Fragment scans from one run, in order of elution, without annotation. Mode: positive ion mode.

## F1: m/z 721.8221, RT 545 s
99.0780 [32],
101.0962 [30],
115.0734 [54],
117.0903 [60],
157.1168 [21],
161.1165 [21],
175.1308 [44],
206.1347 [20],
233.1768 [41],
672.7844 [29],
719.4913 [31],
719.8315 [41],
720.1572 [40],
721.8176 [999]

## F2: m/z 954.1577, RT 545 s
99.0777 [13],
100.0817 [12],
117.0910 [29],
175.1360 [26],
262.1964 [12],
561.3622 [10],
737.4974 [13],
795.5377 [17],
854.5782 [10],
951.1797 [32],
951.6619 [23],
952.1834 [25],
952.6501 [134],
954.1599 [999]

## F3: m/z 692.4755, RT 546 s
99.0815 [38],
108.0856 [71],
117.0905 [120],
137.1040 [57],
157.1209 [42],
166.1270 [50],
175.1312 [75],
186.1252 [43],
195.1485 [36],
215.1538 [37],
233.1752 [93],
689.5137 [33],
690.8062 [33],
692.4668 [999]

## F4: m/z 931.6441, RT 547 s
87.0456 [14],
108.0863 [18],
117.0905 [23],
157.1222 [13],
175.1330 [28],
233.1735 [28],
255.1889 [13],
291.2120 [12],
563.3723 [12],
737.5018 [13],
929.1526 [27],
929.6465 [34],
930.1267 [22],
931.6421 [999]

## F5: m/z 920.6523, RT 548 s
101.0955 [619],
117.0898 [869],
175.1321 [506],
215.1454 [559],
233.1762 [571],
244.1634 [977],
273.1868 [999],
389.2548 [502],
447.2930 [492],
505.3337 [491],
563.3817 [541],
621.4208 [510],
679.4553 [566],
737.5013 [722]

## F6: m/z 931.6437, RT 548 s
99.0798 [13],
117.0905 [22],
157.1202 [10],
175.1334 [18],
262.1953 [11],
320.2393 [9],
331.2051 [9],
349.2619 [13],
621.4155 [14],
679.4604 [18],
928.6569 [12],
929.1621 [33],
929.6689 [31],
931.6428 [999]

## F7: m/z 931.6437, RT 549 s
99.0796 [8],
101.0945 [8],
115.0747 [23],
117.0900 [23],
175.1333 [31],
233.1737 [22],
262.1952 [11],
407.3022 [9],
853.5803 [8],
928.1545 [11],
928.6555 [10],
929.1660 [50],
929.6649 [55],
931.6429 [999]

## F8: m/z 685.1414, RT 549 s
99.0793 [582],
117.0901 [999],
175.1319 [979],
233.1759 [618],
409.2690 [379],
446.2812 [397],
475.3030 [381],
628.7564 [808],
629.0974 [730],
629.4302 [374],
682.1123 [590],
682.4486 [656],
682.7883 [435],
683.4684 [671]

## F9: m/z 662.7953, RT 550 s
81.0320 [526],
99.0806 [429],
101.0759 [456],
101.0955 [501],
108.0843 [790],
115.0748 [399],
117.0904 [999],
137.1061 [665],
166.1272 [448],
175.1319 [807],
215.1412 [526],
233.1718 [720],
563.3760 [386],
659.1080 [745]

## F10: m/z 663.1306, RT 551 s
81.0310 [356],
87.0447 [390],
99.0797 [500],
108.0848 [766],
115.0735 [466],
117.0903 [999],
137.1079 [724],
166.1281 [643],
175.1308 [973],
186.1237 [593],
215.1479 [638],
233.1742 [437],
244.1666 [414],
291.2155 [422]

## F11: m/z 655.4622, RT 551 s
99.0789 [343],
101.0967 [323],
108.0858 [280],
115.0774 [296],
117.0897 [999],
157.1231 [328],
166.1273 [246],
175.1326 [755],
186.1253 [314],
233.1763 [338],
247.8307 [294],
652.7650 [354],
653.1001 [668],
653.4356 [816]

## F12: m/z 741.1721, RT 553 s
99.0807 [94],
101.0942 [41],
108.0848 [52],
115.0756 [49],
117.0910 [100],
133.0852 [42],
137.1038 [45],
166.1279 [72],
175.1379 [76],
206.1411 [42],
233.1728 [78],
739.1854 [80],
739.5170 [80],
741.1675 [999]

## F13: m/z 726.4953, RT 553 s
99.0799 [48],
101.0952 [60],
117.0895 [59],
137.1068 [74],
157.1196 [80],
166.1266 [43],
175.1340 [62],
206.1381 [42],
215.1461 [58],
722.8302 [73],
723.4905 [40],
724.4819 [62],
724.8343 [53],
726.4908 [999]

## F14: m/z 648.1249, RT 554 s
81.0305 [411],
99.0801 [310],
108.0858 [850],
115.0740 [372],
117.0904 [999],
137.1048 [709],
157.1208 [402],
166.1263 [397],
175.1329 [851],
195.8026 [309],
206.1408 [295],
215.1502 [453],
233.1729 [426],
244.1666 [379]

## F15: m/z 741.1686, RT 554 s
101.0952 [40],
108.0882 [23],
117.0890 [32],
157.1197 [35],
166.1257 [30],
172.1079 [25],
175.1303 [75],
195.1467 [39],
505.3275 [27],
737.5262 [26],
738.5007 [28],
739.1786 [31],
739.5077 [58],
741.1654 [999]

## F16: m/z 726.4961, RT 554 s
81.0311 [47],
101.0953 [60],
115.0752 [45],
137.1042 [55],
166.1268 [73],
175.1300 [69],
215.1451 [58],
233.1805 [50],
235.1628 [55],
677.4551 [50],
679.4599 [45],
724.4949 [70],
724.8380 [109],
726.4898 [999]

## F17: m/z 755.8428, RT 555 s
87.0428 [71],
99.0812 [35],
101.0956 [36],
115.0760 [56],
117.0898 [106],
175.1334 [64],
177.1118 [32],
186.1233 [27],
233.1734 [47],
447.2995 [28],
696.8012 [34],
701.7889 [41],
754.1893 [75],
755.8408 [999]

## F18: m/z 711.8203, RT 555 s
99.0788 [81],
101.0954 [68],
117.0911 [93],
157.1244 [43],
175.1317 [87],
233.1697 [89],
244.1651 [55],
433.2760 [38],
447.2892 [43],
707.7986 [40],
708.1498 [90],
708.4711 [47],
709.4592 [50],
711.8126 [999]

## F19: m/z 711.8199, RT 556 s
99.0790 [65],
101.0942 [62],
117.0905 [144],
137.1049 [58],
157.1228 [59],
166.1275 [75],
175.1329 [121],
215.1467 [62],
233.1751 [47],
273.1898 [43],
707.8082 [45],
708.1418 [49],
710.1644 [91],
711.8132 [999]

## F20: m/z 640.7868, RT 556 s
99.0795 [206],
108.0865 [238],
115.0746 [415],
117.0905 [999],
166.1273 [233],
175.1336 [461],
214.1370 [187],
233.1733 [381],
247.8316 [209],
438.2889 [221],
447.2951 [226],
638.0908 [234],
638.4272 [336],
638.7615 [191]

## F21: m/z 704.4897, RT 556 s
81.0315 [286],
99.0816 [525],
101.0970 [312],
117.0903 [638],
175.1332 [578],
233.1764 [586],
446.2840 [292],
621.4135 [271],
648.7780 [292],
649.0979 [335],
701.4694 [953],
701.7915 [999],
702.1332 [572],
702.4723 [537]

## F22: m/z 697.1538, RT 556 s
99.0803 [931],
101.0947 [341],
117.0901 [672],
166.1284 [519],
175.1307 [682],
215.1466 [455],
244.1661 [569],
389.2576 [309],
505.3279 [316],
677.7996 [402],
693.1282 [327],
693.4722 [999],
693.8102 [476],
695.4904 [306]

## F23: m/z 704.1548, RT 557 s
115.0768 [405],
117.0900 [805],
157.1192 [347],
166.1266 [505],
175.1322 [981],
186.1225 [400],
233.1729 [629],
267.1755 [291],
389.2449 [414],
505.3388 [326],
648.1091 [338],
701.4630 [761],
701.7946 [999],
702.4720 [532]

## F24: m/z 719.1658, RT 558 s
99.0786 [228],
115.0725 [245],
117.0905 [261],
175.1299 [354],
233.1727 [288],
447.2960 [178],
662.4450 [176],
662.7858 [570],
663.1140 [999],
663.4488 [398],
663.7872 [256],
716.1453 [370],
716.4789 [278],
716.8164 [223]

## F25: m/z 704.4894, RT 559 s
117.0895 [999],
157.1208 [356],
175.1322 [342],
281.8535 [380],
389.2484 [456],
438.2870 [374],
447.2932 [339],
621.4163 [400],
648.1071 [879],
648.4417 [438],
701.4630 [669],
701.7936 [809],
702.1243 [397],
702.4635 [686]

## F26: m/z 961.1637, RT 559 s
101.0972 [17],
115.0748 [15],
117.0903 [19],
157.1216 [29],
159.1385 [26],
175.1322 [34],
389.2489 [24],
505.3307 [18],
957.6860 [16],
958.1891 [36],
958.6829 [34],
959.1938 [23],
959.6621 [221],
961.1667 [999]

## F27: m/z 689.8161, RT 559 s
87.0461 [222],
89.0608 [259],
108.0839 [244],
115.0725 [344],
117.0907 [684],
175.1320 [999],
233.1757 [366],
389.2562 [222],
447.2919 [337],
496.3293 [232],
686.7861 [599],
687.1297 [750],
687.4607 [667],
687.7797 [325]

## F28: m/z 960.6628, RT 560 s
108.0878 [10],
115.0749 [10],
157.1222 [11],
175.1339 [14],
233.1752 [24],
291.2163 [10],
302.2057 [10],
505.3346 [13],
563.3796 [11],
679.4479 [14],
956.6508 [11],
958.1888 [37],
958.6851 [63],
960.6634 [999]

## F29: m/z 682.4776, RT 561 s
99.0799 [455],
108.0843 [999],
115.0768 [424],
117.0900 [765],
137.1054 [641],
157.1205 [482],
175.1290 [774],
215.1498 [539],
233.1718 [871],
445.2772 [451],
447.2994 [628],
505.3333 [628],
679.4606 [517],
680.4604 [442]

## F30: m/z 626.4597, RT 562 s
87.0436 [66],
99.0799 [95],
101.0946 [52],
108.0848 [57],
117.0902 [268],
157.1211 [78],
166.1261 [51],
175.1312 [152],
195.1497 [50],
233.1731 [145],
247.9321 [59],
623.0339 [999],
624.0369 [227],
624.4209 [58]

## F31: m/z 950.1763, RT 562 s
101.0957 [510],
115.0746 [494],
117.0894 [746],
215.1450 [447],
273.1846 [999],
302.2058 [464],
447.2990 [562],
505.3369 [768],
563.3745 [499],
621.4232 [770],
679.4600 [442],
853.5828 [382],
911.6277 [447],
945.6466 [377]

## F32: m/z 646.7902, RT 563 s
87.0446 [358],
99.0803 [464],
108.0855 [692],
115.0727 [400],
117.0902 [999],
175.1312 [425],
233.1734 [331],
267.1758 [380],
389.2501 [476],
447.2890 [331],
505.3307 [489],
563.3736 [417],
621.4191 [567],
643.4399 [459]

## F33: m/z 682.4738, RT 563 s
99.0783 [373],
108.0846 [767],
115.0739 [510],
117.0902 [999],
137.1068 [707],
157.1233 [362],
166.1304 [397],
175.1331 [962],
186.1253 [378],
206.1411 [401],
215.1476 [457],
233.1742 [683],
447.2917 [327],
679.4626 [383]

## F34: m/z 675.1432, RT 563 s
87.0441 [739],
101.0980 [395],
117.0922 [811],
175.1307 [999],
233.1727 [520],
273.1866 [357],
389.2579 [379],
409.7655 [341],
431.2774 [388],
467.3060 [401],
505.3477 [382],
672.1137 [877],
672.4487 [905],
672.7689 [582]

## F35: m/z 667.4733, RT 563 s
99.0789 [237],
115.0742 [128],
117.0925 [327],
157.1249 [192],
175.1325 [268],
244.1722 [134],
318.2276 [123],
503.3184 [150],
505.3363 [161],
663.4579 [166],
663.7867 [999],
664.1218 [571],
664.4584 [174],
665.4495 [161]

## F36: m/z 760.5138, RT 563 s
97.0632 [37],
99.0778 [40],
101.0937 [40],
108.0853 [97],
117.0912 [104],
157.1237 [62],
166.1270 [65],
233.1740 [52],
712.1624 [40],
756.5010 [78],
757.0189 [42],
757.5175 [75],
758.5267 [139],
760.5144 [999]

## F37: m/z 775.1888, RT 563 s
117.0893 [59],
157.1234 [41],
175.1329 [39],
233.1747 [78],
493.3311 [58],
563.3769 [40],
697.1413 [40],
716.8094 [44],
721.1528 [42],
737.5051 [47],
771.1866 [61],
773.1982 [52],
773.5337 [82],
775.1894 [999]

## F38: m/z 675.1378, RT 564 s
99.0781 [330],
108.0838 [303],
115.0737 [449],
117.0904 [999],
157.1215 [301],
166.1289 [478],
175.1318 [723],
176.1361 [272],
233.1736 [500],
247.8326 [369],
267.1776 [303],
672.1144 [663],
672.4457 [727],
672.7817 [672]

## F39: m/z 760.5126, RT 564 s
108.0853 [34],
117.0912 [40],
137.1095 [29],
157.1240 [31],
175.1336 [42],
291.2173 [42],
447.3018 [30],
459.2986 [54],
533.3630 [32],
740.8314 [29],
756.8476 [52],
757.5305 [57],
758.5156 [45],
760.5112 [999]

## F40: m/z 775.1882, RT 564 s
99.0790 [91],
108.0835 [44],
117.0884 [47],
215.1461 [36],
233.1735 [49],
305.8754 [37],
389.2512 [39],
447.2980 [35],
716.4790 [41],
720.8154 [40],
721.1386 [57],
773.1987 [50],
773.5301 [67],
775.1882 [999]

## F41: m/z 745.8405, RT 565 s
103.0744 [37],
108.0845 [59],
115.0728 [41],
117.0903 [52],
157.1063 [38],
166.1267 [56],
175.1344 [83],
233.1714 [72],
563.3668 [40],
621.4191 [50],
741.8344 [89],
743.8491 [65],
744.2069 [43],
745.8373 [999]

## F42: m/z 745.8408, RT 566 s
99.0788 [42],
101.0966 [66],
108.0837 [40],
117.0898 [81],
175.1317 [85],
186.1314 [37],
273.1913 [48],
417.2587 [37],
741.8392 [63],
742.1652 [54],
742.4984 [47],
743.8451 [58],
744.1854 [72],
745.8369 [999]

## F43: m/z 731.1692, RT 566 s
99.0812 [102],
115.0723 [84],
117.0906 [114],
175.1330 [168],
186.1215 [62],
195.1509 [65],
233.1769 [78],
247.8295 [81],
711.8065 [65],
727.1591 [109],
727.5038 [84],
727.8333 [68],
729.5231 [115],
731.1593 [999]

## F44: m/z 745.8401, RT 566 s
99.0799 [43],
101.0940 [44],
108.0855 [36],
115.0734 [44],
117.0878 [57],
157.1177 [27],
175.1326 [47],
177.1176 [27],
697.1330 [34],
742.1713 [34],
743.5285 [33],
743.8501 [86],
744.1901 [57],
745.8381 [999]

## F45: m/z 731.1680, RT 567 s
81.0306 [42],
101.0601 [37],
115.0741 [52],
117.0892 [144],
175.1325 [53],
505.3370 [35],
665.4389 [48],
711.8214 [41],
727.1487 [39],
727.4850 [50],
728.4926 [45],
729.1772 [38],
729.5129 [115],
731.1600 [999]

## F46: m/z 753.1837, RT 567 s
108.0846 [135],
117.0896 [259],
166.1274 [121],
175.1309 [315],
233.1782 [131],
374.2256 [120],
467.8066 [120],
548.3671 [120],
696.8060 [509],
697.1403 [999],
697.4722 [668],
697.8113 [238],
750.1670 [421],
750.5019 [325]

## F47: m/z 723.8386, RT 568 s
89.0622 [360],
99.0839 [478],
117.0916 [599],
137.1062 [681],
175.1325 [428],
340.2299 [350],
667.4517 [999],
667.7886 [785],
668.1219 [460],
720.8137 [988],
721.1473 [806],
721.4802 [985],
721.8251 [307],
722.1487 [371]

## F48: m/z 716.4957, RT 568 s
99.0793 [106],
108.0845 [115],
117.0891 [208],
175.1332 [98],
195.8002 [84],
215.1423 [77],
244.1617 [115],
447.2898 [77],
662.7873 [83],
663.1238 [98],
696.8059 [109],
712.4750 [240],
712.8118 [159],
716.4857 [999]

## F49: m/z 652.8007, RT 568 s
81.0301 [179],
108.0867 [326],
117.0901 [519],
137.1061 [247],
166.1295 [347],
175.1345 [218],
195.8034 [321],
215.1604 [159],
233.1733 [166],
447.2887 [179],
648.7733 [212],
649.1120 [999],
649.4424 [513],
649.7831 [458]

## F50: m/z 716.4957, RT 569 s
81.0323 [57],
87.0446 [61],
99.0779 [44],
117.0914 [113],
157.1201 [46],
175.1324 [103],
233.1765 [71],
496.3327 [49],
563.3770 [51],
663.4429 [51],
712.4896 [75],
712.8137 [125],
713.1585 [110],
716.4889 [999]

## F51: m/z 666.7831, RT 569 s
81.0325 [99],
108.0850 [235],
117.0902 [132],
137.1065 [134],
157.1216 [117],
166.1264 [188],
175.1315 [230],
186.1244 [115],
215.1496 [212],
233.1724 [120],
663.1090 [242],
663.4558 [278],
663.7790 [165],
666.7823 [999]

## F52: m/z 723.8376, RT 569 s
81.0310 [293],
115.0743 [375],
175.1334 [343],
424.2698 [290],
447.2909 [322],
482.3133 [317],
667.1179 [288],
667.4461 [671],
667.7812 [740],
668.1229 [654],
668.4666 [311],
720.8170 [299],
721.1519 [703],
721.4840 [999]

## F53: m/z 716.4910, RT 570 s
99.0791 [91],
115.0744 [39],
117.0891 [110],
137.1049 [48],
157.1246 [38],
166.1281 [45],
175.1283 [60],
233.1739 [83],
419.2656 [57],
663.1248 [38],
712.4874 [61],
712.8157 [64],
713.5037 [41],
716.4872 [999]

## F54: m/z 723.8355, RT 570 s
99.0794 [632],
115.0738 [322],
117.0901 [446],
175.1332 [398],
389.2512 [349],
395.2519 [419],
666.7869 [383],
667.4501 [999],
667.7932 [583],
668.1305 [538],
720.8222 [507],
721.1597 [410],
721.4871 [419],
721.8292 [352]

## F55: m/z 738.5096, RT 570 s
81.0298 [272],
99.0801 [340],
108.0880 [190],
157.1195 [205],
175.1326 [362],
233.1753 [212],
682.1298 [885],
682.4634 [999],
682.7968 [606],
683.1323 [447],
716.4810 [183],
735.5030 [278],
736.1544 [241],
736.4841 [197]

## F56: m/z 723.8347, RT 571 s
117.0902 [405],
233.1742 [378],
389.2506 [283],
447.2932 [289],
482.3151 [183],
666.7760 [202],
667.1221 [202],
667.4589 [858],
667.7877 [999],
668.1276 [202],
668.4599 [383],
720.8070 [425],
721.1485 [350],
721.4733 [194]

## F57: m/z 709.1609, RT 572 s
87.0417 [308],
99.0798 [433],
101.0961 [329],
117.0905 [478],
175.1306 [719],
215.1440 [315],
233.1763 [589],
247.8248 [272],
316.2125 [270],
706.1323 [923],
706.4713 [999],
706.8052 [880],
707.1398 [620],
707.4770 [630]

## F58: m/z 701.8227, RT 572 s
108.0860 [449],
117.0893 [476],
175.1327 [999],
197.1134 [423],
233.1712 [654],
273.1965 [458],
305.8683 [428],
331.2114 [454],
648.0987 [428],
648.4361 [672],
682.4622 [773],
697.8007 [707],
698.1408 [934],
698.4752 [689]

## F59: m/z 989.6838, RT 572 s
117.0926 [38],
369.7415 [12],
387.2337 [15],
389.2495 [13],
667.4540 [21],
777.5368 [13],
823.5535 [20],
853.5767 [15],
911.1390 [13],
985.1669 [13],
987.1935 [17],
987.6788 [38],
987.7141 [52],
989.6864 [999]

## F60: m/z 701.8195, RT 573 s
81.0305 [74],
99.0794 [72],
101.0944 [82],
108.0863 [152],
117.0919 [175],
137.1089 [100],
157.1237 [145],
166.1281 [170],
175.1332 [117],
186.1207 [83],
697.8028 [93],
698.1418 [181],
698.4751 [114],
701.8096 [999]

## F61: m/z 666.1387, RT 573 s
99.0802 [453],
101.0991 [472],
108.0850 [614],
117.0895 [999],
137.1054 [586],
166.1284 [620],
175.1308 [602],
186.1204 [478],
215.1465 [478],
447.2954 [475],
467.3083 [496],
621.4219 [599],
662.7817 [593],
663.1229 [559]

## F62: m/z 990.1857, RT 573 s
117.0905 [32],
175.1335 [14],
233.1726 [32],
291.2164 [17],
793.5117 [14],
795.5587 [15],
853.5948 [16],
987.2072 [35],
987.6980 [54],
988.1551 [18],
988.2280 [13],
988.5601 [15],
988.6749 [150],
990.1870 [999]

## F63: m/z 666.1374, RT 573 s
99.0790 [532],
108.0848 [407],
115.0767 [325],
117.0909 [999],
137.1056 [463],
157.1216 [327],
166.1266 [472],
215.1457 [368],
447.2978 [495],
505.3300 [366],
563.3722 [580],
621.4190 [511],
662.7839 [902],
663.1151 [444]

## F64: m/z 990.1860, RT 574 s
99.0799 [18],
117.0924 [11],
175.1301 [17],
233.1742 [20],
563.3688 [11],
679.4590 [12],
795.5418 [10],
853.5798 [10],
986.6865 [18],
987.2006 [29],
987.7112 [28],
988.2216 [25],
988.6815 [136],
990.1883 [999]

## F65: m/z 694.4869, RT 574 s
99.0794 [300],
108.0861 [256],
117.0918 [558],
175.1312 [341],
233.1759 [288],
247.8264 [313],
380.2473 [272],
431.2801 [286],
467.3025 [249],
496.3212 [261],
691.4639 [999],
691.7943 [953],
692.1275 [558],
692.4640 [487]

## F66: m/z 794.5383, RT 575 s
117.0913 [70],
175.1352 [68],
195.1419 [69],
314.1962 [62],
563.3833 [55],
683.1317 [56],
736.1665 [73],
745.4895 [93],
774.8591 [56],
791.5471 [71],
792.0458 [70],
792.5526 [146],
792.8868 [179],
794.5330 [999]

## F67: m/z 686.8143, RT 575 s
87.0440 [91],
115.0747 [103],
137.1061 [76],
157.1018 [93],
166.1287 [104],
175.1331 [150],
233.1730 [98],
667.4569 [94],
667.7877 [213],
682.4660 [133],
682.8000 [452],
683.1356 [999],
683.4678 [729],
683.8007 [170]

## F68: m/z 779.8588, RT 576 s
87.0442 [46],
99.0794 [49],
101.0783 [44],
115.0732 [64],
117.0888 [118],
233.1726 [40],
701.8155 [67],
730.8286 [39],
731.1609 [46],
775.8657 [91],
776.5146 [59],
777.8616 [45],
778.2035 [59],
779.8625 [999]

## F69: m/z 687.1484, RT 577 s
108.0847 [552],
115.0741 [595],
117.0899 [661],
166.1250 [384],
175.1319 [827],
186.1243 [422],
195.1484 [364],
215.1434 [463],
233.1755 [590],
447.2965 [381],
667.7808 [356],
683.4659 [999],
684.1290 [333],
685.4457 [598]

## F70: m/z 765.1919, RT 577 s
108.0841 [45],
117.0905 [145],
157.1248 [45],
175.1315 [73],
233.1728 [54],
518.3496 [50],
591.3749 [75],
716.1528 [50],
716.4820 [46],
716.8206 [47],
761.1778 [97],
761.5179 [137],
763.5432 [191],
765.1841 [999]

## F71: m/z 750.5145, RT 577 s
101.0943 [66],
117.0906 [106],
313.1940 [51],
403.2423 [47],
505.3223 [51],
730.8264 [66],
746.1741 [87],
746.5083 [327],
746.8401 [204],
747.1677 [126],
747.5140 [99],
748.5295 [101],
748.8636 [68],
750.5081 [999]

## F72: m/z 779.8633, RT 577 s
101.0920 [23],
117.0886 [65],
157.1226 [31],
505.3015 [26],
701.4824 [28],
726.1424 [24],
730.8291 [52],
731.1816 [25],
775.5289 [27],
776.0421 [29],
776.5446 [30],
777.0411 [24],
777.5310 [28],
779.8592 [999]

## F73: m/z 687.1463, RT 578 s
99.0798 [428],
108.0854 [941],
115.0727 [542],
117.0916 [999],
137.1068 [728],
157.1190 [439],
166.1274 [943],
175.1317 [799],
186.1246 [537],
233.1729 [707],
667.7780 [465],
683.4742 [720],
683.7958 [656],
685.4596 [815]

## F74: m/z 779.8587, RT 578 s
117.0898 [40],
157.1187 [36],
233.1692 [27],
325.2107 [21],
540.3677 [24],
563.3865 [27],
612.3857 [21],
665.4381 [26],
668.1277 [44],
725.8113 [23],
775.8737 [33],
777.8775 [67],
778.2120 [78],
779.8591 [999]

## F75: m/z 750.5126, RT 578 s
99.0787 [51],
101.0931 [47],
117.0905 [66],
696.7972 [49],
730.8279 [46],
731.8239 [44],
746.1741 [46],
746.5040 [161],
746.8372 [129],
747.1765 [65],
747.5046 [95],
748.5181 [64],
748.8636 [119],
750.5051 [999]

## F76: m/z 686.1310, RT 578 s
108.0852 [116],
115.0738 [87],
117.0906 [98],
175.1339 [106],
233.1729 [58],
563.3759 [56],
667.4476 [53],
667.7950 [74],
682.1323 [120],
682.4648 [999],
682.8001 [936],
683.1297 [301],
683.4651 [154],
686.1323 [416]

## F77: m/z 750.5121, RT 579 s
108.0882 [61],
117.0914 [107],
157.1193 [40],
175.1308 [67],
233.1794 [44],
257.1734 [38],
447.2959 [54],
621.4251 [48],
730.8339 [47],
746.5120 [127],
746.8458 [164],
747.4734 [49],
748.5233 [76],
750.5081 [999]

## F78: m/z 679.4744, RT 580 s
117.0908 [873],
157.1210 [337],
175.1318 [337],
186.1218 [334],
233.1726 [419],
247.8284 [304],
267.1777 [446],
409.2676 [307],
438.2907 [578],
438.7848 [383],
467.3070 [350],
676.7894 [999],
677.1213 [698],
677.4546 [671]

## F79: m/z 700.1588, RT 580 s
99.0796 [609],
108.0855 [403],
117.0918 [571],
175.1329 [434],
224.1710 [450],
233.1741 [501],
273.1884 [511],
447.2895 [361],
679.4594 [434],
696.4702 [368],
696.8069 [999],
697.1353 [834],
697.4896 [907],
698.0013 [390]

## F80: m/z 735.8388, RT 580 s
99.0814 [89],
101.0955 [84],
117.0899 [93],
157.1215 [175],
215.1462 [91],
409.2657 [88],
439.2719 [122],
716.8255 [125],
731.8303 [344],
732.1671 [206],
732.5108 [217],
733.1599 [107],
733.4849 [114],
735.8307 [999]

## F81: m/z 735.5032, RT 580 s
117.0895 [120],
166.1273 [156],
233.1758 [88],
505.3391 [104],
682.4633 [152],
716.4825 [180],
716.8228 [166],
731.5000 [503],
731.8267 [859],
732.1682 [479],
732.5076 [216],
733.5453 [83],
733.8498 [89],
735.4974 [999]

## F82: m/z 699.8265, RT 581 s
81.0308 [333],
99.0821 [316],
117.0913 [619],
175.1327 [547],
313.1940 [278],
447.2890 [484],
505.3359 [342],
621.4188 [330],
679.4747 [292],
697.1405 [796],
697.4824 [999],
697.8094 [420],
697.9990 [576],
699.8242 [295]

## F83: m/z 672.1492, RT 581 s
99.0787 [85],
108.0854 [182],
117.0900 [136],
157.1195 [73],
166.1266 [68],
175.1308 [81],
247.8281 [83],
389.2497 [65],
505.3386 [62],
668.1218 [169],
668.4564 [999],
668.7967 [556],
669.1093 [119],
669.4609 [89]

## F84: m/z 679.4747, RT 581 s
99.0789 [342],
117.0904 [754],
157.1233 [329],
175.1318 [560],
186.1256 [291],
233.1751 [303],
247.8315 [448],
267.1750 [475],
305.8746 [302],
408.2586 [354],
676.7872 [624],
677.1164 [999],
677.4559 [717],
677.7873 [481]

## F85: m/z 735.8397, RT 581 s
81.0294 [70],
157.1205 [43],
389.2472 [55],
569.3759 [52],
679.4525 [52],
682.4710 [120],
686.8055 [49],
716.8264 [75],
731.8510 [86],
732.1716 [122],
732.4982 [156],
733.0095 [43],
733.8154 [59],
735.8318 [999]

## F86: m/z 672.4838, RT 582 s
81.0309 [370],
99.0799 [443],
117.0909 [899],
175.1314 [450],
186.1253 [588],
215.1445 [443],
233.1759 [498],
244.1625 [328],
668.1124 [363],
668.4573 [530],
668.7881 [999],
668.9815 [591],
669.4572 [539],
670.9372 [463]

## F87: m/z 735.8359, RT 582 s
99.0790 [41],
108.0863 [51],
117.0905 [74],
137.1078 [50],
166.1294 [53],
175.1318 [46],
687.1413 [39],
716.4879 [60],
716.8253 [51],
731.8284 [106],
732.1548 [50],
732.5030 [56],
733.5016 [40],
735.8342 [999]

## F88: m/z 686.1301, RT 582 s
99.0824 [106],
117.0898 [175],
137.1074 [87],
166.1269 [107],
175.1339 [80],
186.1248 [104],
233.1759 [142],
447.2912 [167],
467.3115 [88],
679.4600 [112],
682.4609 [433],
682.7962 [274],
683.1356 [124],
686.1290 [999]

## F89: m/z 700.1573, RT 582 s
81.0308 [449],
108.0852 [660],
117.0896 [467],
166.1252 [599],
186.1226 [519],
389.2520 [656],
621.4245 [440],
679.4655 [440],
696.8019 [502],
697.1305 [955],
697.4774 [999],
697.9951 [651],
698.4896 [511],
700.1573 [990]

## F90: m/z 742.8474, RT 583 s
99.0806 [205],
117.0893 [311],
175.1312 [290],
621.4164 [199],
686.8029 [748],
687.1414 [999],
687.4719 [628],
687.7972 [230],
716.4835 [205],
739.8284 [187],
740.1680 [257],
740.4988 [444],
740.8317 [613],
741.1569 [224]

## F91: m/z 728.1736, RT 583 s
99.0783 [366],
117.0914 [621],
175.1322 [372],
233.1760 [235],
402.2559 [352],
409.2646 [252],
453.2867 [218],
460.3009 [246],
547.3618 [229],
621.4214 [280],
725.4840 [498],
725.8210 [999],
726.1578 [693],
726.4907 [438]
